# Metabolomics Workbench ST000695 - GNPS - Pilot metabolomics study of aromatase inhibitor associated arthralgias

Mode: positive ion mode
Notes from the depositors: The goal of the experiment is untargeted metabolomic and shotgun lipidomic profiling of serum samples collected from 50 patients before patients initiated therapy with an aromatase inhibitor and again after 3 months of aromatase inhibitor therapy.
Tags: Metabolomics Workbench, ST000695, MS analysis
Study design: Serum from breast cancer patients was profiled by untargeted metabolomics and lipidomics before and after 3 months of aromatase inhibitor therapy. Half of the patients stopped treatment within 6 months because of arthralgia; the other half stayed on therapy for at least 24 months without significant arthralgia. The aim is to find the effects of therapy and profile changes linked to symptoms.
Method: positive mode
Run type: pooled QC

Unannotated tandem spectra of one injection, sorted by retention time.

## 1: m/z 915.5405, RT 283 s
219.176	4
237.083	9
275.085	8
295.133	4
318.087	6
361.096	6
579.259	7
797.430	100
857.492	76
915.541	42

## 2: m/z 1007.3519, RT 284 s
479.089	3
895.230	38
951.295	25
1007.354	100

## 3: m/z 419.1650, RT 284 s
57.073	5
71.087	8
85.104	5
127.150	5
147.116	3
148.120	3
149.023	30
167.040	2
215.149	3
217.149	2
223.050	2
230.010	2
231.007	3
273.216	3
275.167	9
281.119	3
293.175	6
307.038	4
337.184	8
363.101	7
402.353	2
419.165	100

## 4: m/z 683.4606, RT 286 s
500.446	5
509.187	4
510.184	9
511.185	12
566.248	4
567.256	14
621.308	6
622.312	26
623.313	100
624.432	6
662.795	5

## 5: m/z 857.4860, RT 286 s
195.037	17
237.083	100
737.253	11
797.428	22
857.481	17

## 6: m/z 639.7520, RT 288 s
223.052	8
224.055	5
271.205	6
272.209	7
279.114	9
280.118	7
335.177	9
336.181	12
453.122	10
454.125	15
509.184	24
510.187	42
565.247	10
566.249	48
621.309	5
622.309	100
623.324	10

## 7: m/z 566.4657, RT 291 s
104.108	12
184.073	6
215.145	3
223.052	17
224.055	10
272.211	6
279.113	8
280.118	8
335.173	4
336.180	6
398.066	5
453.122	9
454.124	24
509.185	16
510.188	100

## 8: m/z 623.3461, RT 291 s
223.052	13
224.055	12
225.057	4
271.206	6
272.209	8
273.212	6
279.114	10
280.118	11
281.121	6
335.177	7
336.180	11
337.182	10
434.157	5
435.160	5
453.121	5
454.125	17
455.127	22
509.184	6
510.187	49
511.190	100
566.250	18
567.252	79

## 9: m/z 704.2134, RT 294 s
184.073	4
223.062	3
341.015	6
343.009	3
355.070	10
356.071	5
357.071	14
371.103	7
372.099	6
373.099	10
429.087	6
430.095	4
431.086	9
445.116	4
446.121	4
447.113	9
643.293	11
644.293	100
669.173	6
704.208	40

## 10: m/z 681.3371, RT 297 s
59.064	12
335.177	4
453.123	5
509.183	23
565.247	18
621.309	100
622.312	4
652.270	8
660.784	18

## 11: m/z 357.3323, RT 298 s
55.061	4
57.071	8
59.063	6
67.057	4
71.087	3
81.073	6
97.103	3
111.125	4
137.139	4
254.153	3
267.273	12
277.031	3
296.294	5
305.316	3
323.321	17
339.197	4
339.264	11
339.328	73
340.170	4
340.203	13
340.349	100

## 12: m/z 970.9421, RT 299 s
509.185	7
565.244	13
621.308	100
622.318	4
638.333	33
639.339	3
683.232	21
970.932	12
